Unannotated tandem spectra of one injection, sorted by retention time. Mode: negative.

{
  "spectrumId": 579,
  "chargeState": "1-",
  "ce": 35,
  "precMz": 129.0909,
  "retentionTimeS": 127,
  "masses": [129.0909, 111.3958, 111.2226, 101.2752, 70.6425, 66.1031, 66.1007, 56.5129, 56.2961, 53.5586],
  "heights": [100, 5, 4, 4, 4, 5, 5, 4, 4, 4]
}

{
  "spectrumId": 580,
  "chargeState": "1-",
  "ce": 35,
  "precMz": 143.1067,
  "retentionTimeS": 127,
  "masses": [143.1066, 128.1565, 99.9245, 76.9901],
  "heights": [100, 3, 13, 6]
}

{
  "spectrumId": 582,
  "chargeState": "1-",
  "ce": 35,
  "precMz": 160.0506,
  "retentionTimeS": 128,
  "masses": [160.0510, 117.0446, 80.9156, 65.0133],
  "heights": [5, 100, 8, 6]
}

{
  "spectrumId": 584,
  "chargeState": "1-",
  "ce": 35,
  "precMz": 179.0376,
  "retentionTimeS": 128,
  "masses": [179.0376, 135.0805, 135.0442, 121.0283, 115.0753, 107.0490, 101.0596, 90.9846, 80.9640, 79.9561, 64.9690],
  "heights": [100, 2, 6, 13, 4, 3, 4, 4, 7, 54, 3]
}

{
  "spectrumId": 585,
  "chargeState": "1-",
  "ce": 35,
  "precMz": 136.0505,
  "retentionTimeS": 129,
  "masses": [136.0509, 118.0398, 108.0204, 106.0399, 93.0333, 77.0133, 67.0291, 65.9972, 65.0133, 65.0022, 64.8890, 61.0433, 59.9710],
  "heights": [24, 8, 9, 9, 100, 8, 8, 10, 14, 8, 7, 8, 6]
}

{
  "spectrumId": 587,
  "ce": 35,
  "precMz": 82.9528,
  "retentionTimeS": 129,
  "masses": [82.9529, 81.0333, 66.9580],
  "heights": [100, 6, 5]
}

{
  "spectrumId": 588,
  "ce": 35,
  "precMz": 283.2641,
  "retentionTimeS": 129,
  "masses": [283.2641, 283.1938],
  "heights": [100, 1]
}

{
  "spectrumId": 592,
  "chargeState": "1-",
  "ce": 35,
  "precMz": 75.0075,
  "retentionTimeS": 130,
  "masses": [75.0075, 73.0281, 69.7053, 68.9748, 68.0950, 66.0159, 59.9660, 59.2287, 51.2286, 51.1782],
  "heights": [100, 5, 4, 5, 4, 4, 27, 4, 4, 4]
}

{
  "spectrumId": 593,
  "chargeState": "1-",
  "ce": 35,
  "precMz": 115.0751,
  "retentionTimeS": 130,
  "masses": [115.0754, 97.9302, 73.0396, 71.0490, 71.0126, 63.9454, 59.0127],
  "heights": [100, 3, 4, 2, 4, 2, 2]
}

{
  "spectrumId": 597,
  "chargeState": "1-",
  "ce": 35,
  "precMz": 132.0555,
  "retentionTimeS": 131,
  "masses": [132.0556, 105.0444, 104.1159, 93.0003, 91.0289, 81.0446, 77.0133, 67.0289, 65.0133, 64.0179],
  "heights": [85, 28, 6, 9, 100, 19, 17, 61, 12, 7]
}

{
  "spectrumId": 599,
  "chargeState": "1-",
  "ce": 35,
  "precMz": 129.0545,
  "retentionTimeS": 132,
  "masses": [129.0546, 126.9991, 98.9001, 66.0504, 65.0131, 55.9144],
  "heights": [100, 66, 67, 52, 75, 56]
}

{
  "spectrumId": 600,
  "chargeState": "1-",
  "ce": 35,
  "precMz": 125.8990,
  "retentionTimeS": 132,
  "masses": [125.8987, 79.0383, 54.0639],
  "heights": [100, 2, 2]
}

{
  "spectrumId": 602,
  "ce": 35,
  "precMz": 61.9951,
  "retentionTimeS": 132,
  "masses": [61.9952, 61.9872, 60.9919],
  "heights": [56, 100, 1]
}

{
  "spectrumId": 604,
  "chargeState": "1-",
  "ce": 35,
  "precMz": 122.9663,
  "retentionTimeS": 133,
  "masses": [100.9845, 95.0489, 82.0285, 81.0445, 69.0743, 69.0498, 65.0134, 64.0180, 60.9920, 59.9840, 58.0286, 56.9946],
  "heights": [11, 11, 37, 100, 11, 13, 19, 12, 12, 31, 24, 80]
}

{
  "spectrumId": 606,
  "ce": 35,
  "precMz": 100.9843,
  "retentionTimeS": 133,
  "masses": [84.9499, 74.9925, 60.9919, 58.0286, 56.9945],
  "heights": [20, 32, 42, 34, 100]
}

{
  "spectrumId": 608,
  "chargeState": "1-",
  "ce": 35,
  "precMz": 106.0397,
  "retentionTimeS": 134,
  "masses": [106.0398, 79.0288, 78.9846, 65.0133, 64.0180, 63.9612, 59.9953],
  "heights": [100, 1, 1, 16, 11, 1, 1]
}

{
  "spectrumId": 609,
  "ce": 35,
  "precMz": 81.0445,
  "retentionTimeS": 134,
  "masses": [81.0445, 65.0132, 64.0180],
  "heights": [100, 18, 5]
}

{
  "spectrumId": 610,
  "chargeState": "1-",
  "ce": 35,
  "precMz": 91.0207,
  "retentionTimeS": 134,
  "masses": [91.0208, 75.9609, 74.9895, 59.9660, 50.0024],
  "heights": [54, 16, 100, 15, 8]
}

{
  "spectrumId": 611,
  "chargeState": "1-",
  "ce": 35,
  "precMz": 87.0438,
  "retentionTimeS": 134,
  "masses": [87.0438, 78.8728, 69.0144],
  "heights": [100, 4, 3]
}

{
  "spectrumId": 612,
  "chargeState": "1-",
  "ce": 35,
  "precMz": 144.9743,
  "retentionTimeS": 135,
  "masses": [118.0398, 117.0447, 100.9246, 99.0803, 63.9632, 59.0126, 55.0513, 55.0313, 53.9186, 50.8978],
  "heights": [100, 8, 10, 37, 7, 23, 7, 7, 7, 7]
}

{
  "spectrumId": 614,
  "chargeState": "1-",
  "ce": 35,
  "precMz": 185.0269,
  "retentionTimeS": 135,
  "masses": [185.0270, 170.0036, 121.0647, 79.9561],
  "heights": [100, 1, 6, 11]
}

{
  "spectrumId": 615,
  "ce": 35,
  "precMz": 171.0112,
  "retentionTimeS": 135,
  "masses": [171.0112, 153.0913, 144.0556, 127.1117, 127.0755, 125.0961, 107.0490, 96.9589, 83.0489, 79.9561, 65.0132],
  "heights": [100, 1, 1, 2, 1, 1, 10, 1, 1, 9, 1]
}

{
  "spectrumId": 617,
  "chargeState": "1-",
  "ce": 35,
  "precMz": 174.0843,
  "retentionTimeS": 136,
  "masses": [155.9461, 147.0662, 146.0526, 144.0443, 134.0174, 133.0511, 132.0557, 131.0602, 131.0361, 130.0651, 94.0284, 91.0291, 84.0523, 83.0489, 82.0368, 81.0333, 70.9972, 69.0062, 65.0131],
  "heights": [11, 5, 6, 5, 4, 8, 8, 18, 5, 36, 10, 5, 100, 69, 20, 10, 4, 4, 7]
}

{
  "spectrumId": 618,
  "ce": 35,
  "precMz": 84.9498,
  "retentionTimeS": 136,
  "masses": [84.9499, 68.9550],
  "heights": [100, 5]
}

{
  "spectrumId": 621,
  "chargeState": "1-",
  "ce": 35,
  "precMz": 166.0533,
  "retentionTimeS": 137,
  "masses": [166.0534, 80.9639, 79.9561],
  "heights": [100, 4, 48]
}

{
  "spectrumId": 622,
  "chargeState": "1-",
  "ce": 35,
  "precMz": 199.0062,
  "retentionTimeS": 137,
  "masses": [199.0064, 155.1067, 137.0962, 135.0441, 93.0333, 83.0489, 79.9560, 72.9918, 59.0125],
  "heights": [100, 3, 1, 36, 4, 1, 4, 1, 1]
}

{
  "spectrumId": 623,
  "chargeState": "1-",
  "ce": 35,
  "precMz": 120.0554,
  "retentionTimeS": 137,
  "masses": [120.0555, 92.0494, 87.1076, 79.0287, 78.9468, 65.9973],
  "heights": [100, 4, 2, 2, 3, 5]
}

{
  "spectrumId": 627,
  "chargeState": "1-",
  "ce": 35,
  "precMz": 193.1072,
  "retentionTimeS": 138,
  "masses": [149.0961, 149.0594, 149.0231, 136.0879, 135.0440, 131.0855, 121.0647, 121.0284, 105.0544, 96.9587, 95.0488, 84.9499, 83.0489, 81.0332, 80.9639, 79.9560, 77.8933, 61.0283, 59.0126],
  "heights": [100, 20, 26, 12, 21, 36, 30, 36, 69, 22, 13, 12, 19, 13, 30, 20, 8, 19, 80]
}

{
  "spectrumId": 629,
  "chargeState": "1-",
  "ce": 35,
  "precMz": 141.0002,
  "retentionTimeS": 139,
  "masses": [141.0005, 103.0096, 98.9545, 93.0332, 78.9125, 74.9926, 63.9612],
  "heights": [29, 7, 11, 9, 7, 100, 47]
}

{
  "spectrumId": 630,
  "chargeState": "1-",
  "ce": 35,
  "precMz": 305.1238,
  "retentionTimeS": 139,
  "masses": [278.0795, 247.0974, 229.0718, 189.0549, 153.0184, 127.0390, 125.0234, 111.0075, 109.0283, 99.0076, 81.0334, 59.0126],
  "heights": [21, 5, 3, 16, 100, 16, 5, 4, 10, 14, 26, 3]
}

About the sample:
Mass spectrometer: Q Exactive
Preparation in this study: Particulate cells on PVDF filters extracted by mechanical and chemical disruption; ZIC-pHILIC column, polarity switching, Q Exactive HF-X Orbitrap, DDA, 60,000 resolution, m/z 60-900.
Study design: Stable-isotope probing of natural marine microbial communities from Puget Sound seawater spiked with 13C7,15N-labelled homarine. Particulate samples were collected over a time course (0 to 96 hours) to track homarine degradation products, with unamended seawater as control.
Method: HILIC negative mode DDA
Time: 48 hours
Material: marine particulate matter on filter
Dose: 90 nM
Setting: Puget Sound seawater, 8 m depth, summer
Treatment: 13C7,15N-labelled homarine
Latitude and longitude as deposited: 48.15 N, 123.01 W
Project: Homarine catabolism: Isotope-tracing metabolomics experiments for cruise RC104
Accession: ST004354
